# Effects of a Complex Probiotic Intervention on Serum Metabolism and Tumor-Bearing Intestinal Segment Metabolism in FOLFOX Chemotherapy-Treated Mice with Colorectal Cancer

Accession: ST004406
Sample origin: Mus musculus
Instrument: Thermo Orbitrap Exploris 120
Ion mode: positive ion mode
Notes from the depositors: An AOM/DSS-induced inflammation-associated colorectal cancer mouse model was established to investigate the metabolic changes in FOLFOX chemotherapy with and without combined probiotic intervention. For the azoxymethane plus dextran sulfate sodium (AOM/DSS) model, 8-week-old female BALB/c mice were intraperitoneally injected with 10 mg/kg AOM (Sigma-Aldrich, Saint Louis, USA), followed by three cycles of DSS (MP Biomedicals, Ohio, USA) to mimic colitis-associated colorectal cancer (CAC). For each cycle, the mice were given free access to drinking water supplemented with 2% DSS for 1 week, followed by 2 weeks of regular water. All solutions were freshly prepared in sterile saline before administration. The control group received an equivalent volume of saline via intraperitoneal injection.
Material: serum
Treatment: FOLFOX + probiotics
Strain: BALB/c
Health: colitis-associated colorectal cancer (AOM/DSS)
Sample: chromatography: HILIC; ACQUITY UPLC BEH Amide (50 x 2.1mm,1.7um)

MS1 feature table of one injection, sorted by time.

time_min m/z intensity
3.24 85.135 2.9e5
3.24 123.088 1.9e5
3.24 161.198 1.5e5
3.24 684.204 1.0e5
3.24 205.086 9.5e4
3.24 85.139 9.2e4
3.24 526.432 8.6e4
3.24 570.458 7.9e4
3.24 188.081 7.3e4
3.25 146.081 2.9e6
3.25 148.043 2.6e6
3.25 166.086 9.9e5
3.25 185.998 1.5e5
3.25 85.137 1.4e5
3.25 222.087 1.1e5
3.26 283.062 2.9e6
3.26 230.186 2.2e5
3.26 185.093 1.4e5
3.26 328.223 7.0e4
3.28 267.088 1.9e6
3.28 144.927 9.5e5
3.30 284.972 1.2e6
3.30 951.967 9.6e5
3.30 299.009 9.4e5
3.30 135.003 8.6e5
3.30 146.019 8.1e5
3.30 448.978 7.8e5
3.30 530.981 6.7e5
3.30 271.973 6.6e5
3.31 1043.469 2.6e6
3.31 418.988 1.2e6
3.31 555.000 1.1e6
3.31 254.983 1.0e6
3.31 664.998 9.8e5
3.31 228.022 9.0e5
3.31 871.994 7.7e5
3.31 539.023 7.0e5
3.31 1114.495 6.7e5
3.31 91.776 5.9e5
3.31 991.488 5.6e5
